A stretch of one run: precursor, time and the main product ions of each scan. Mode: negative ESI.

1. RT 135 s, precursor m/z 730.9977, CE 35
strong (>30%): 134.988
medium (5-30%): 158.976 224.787 254.917 284.830 322.906 462.286 476.757 476.823 552.337 594.384 655.370 684.437

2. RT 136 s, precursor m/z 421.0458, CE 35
strong (>30%): 89.024 357.282 375.273
medium (5-30%): 99.075 148.956 159.084 232.275 272.284 307.833 375.950 393.750 401.935

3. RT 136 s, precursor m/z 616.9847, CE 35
strong (>30%): 480.296 570.345
medium (5-30%): 195.195 197.236 209.031 375.236 418.493 418.731 481.297 571.346

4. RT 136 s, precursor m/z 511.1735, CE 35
strong (>30%): 102.956 333.072 465.168
medium (5-30%): 105.095 112.985 171.111 204.187 238.931 260.884 279.829 315.062 376.785

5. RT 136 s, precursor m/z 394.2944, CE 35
strong (>30%): 69.925 117.046 156.967 162.041 167.043 192.099

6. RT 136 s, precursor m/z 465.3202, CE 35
strong (>30%): 75.951 101.090 126.981 137.024 260.872 296.699 301.149 403.320 465.320

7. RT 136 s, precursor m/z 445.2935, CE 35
strong (>30%): 68.995 112.985
medium (5-30%): 104.953 131.080 167.031 174.002 178.888 332.233 336.263 376.412 383.294 401.306 445.293

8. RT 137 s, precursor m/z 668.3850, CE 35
strong (>30%): 622.378
medium (5-30%): 145.823 198.133 378.110 452.292 528.100 528.144

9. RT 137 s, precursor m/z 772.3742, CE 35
strong (>30%): 100.933 115.920 143.052 148.052 158.975 173.098 296.720 364.656 462.284 594.378 726.477
medium (5-30%): 98.077

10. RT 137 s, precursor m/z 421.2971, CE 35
strong (>30%): 89.024
medium (5-30%): 222.792 234.902 357.281

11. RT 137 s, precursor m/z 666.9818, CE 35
strong (>30%): 174.955 184.081 272.988 364.967 408.100 498.416 610.153

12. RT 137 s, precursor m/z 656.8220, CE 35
strong (>30%): 112.985 131.977 175.198 180.837 195.125 211.131 248.898 248.959 316.884 333.207 452.860 455.434 525.420

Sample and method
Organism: Homo sapiens
Acquired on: Obitrap ID-X Tribrid
Run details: time: 790 days post-mortem; method: HILIC, negative ESI, metabolomics; material: tibial bone; decomposition stage: Skeletonised; clinical group: deceased body donor
Title: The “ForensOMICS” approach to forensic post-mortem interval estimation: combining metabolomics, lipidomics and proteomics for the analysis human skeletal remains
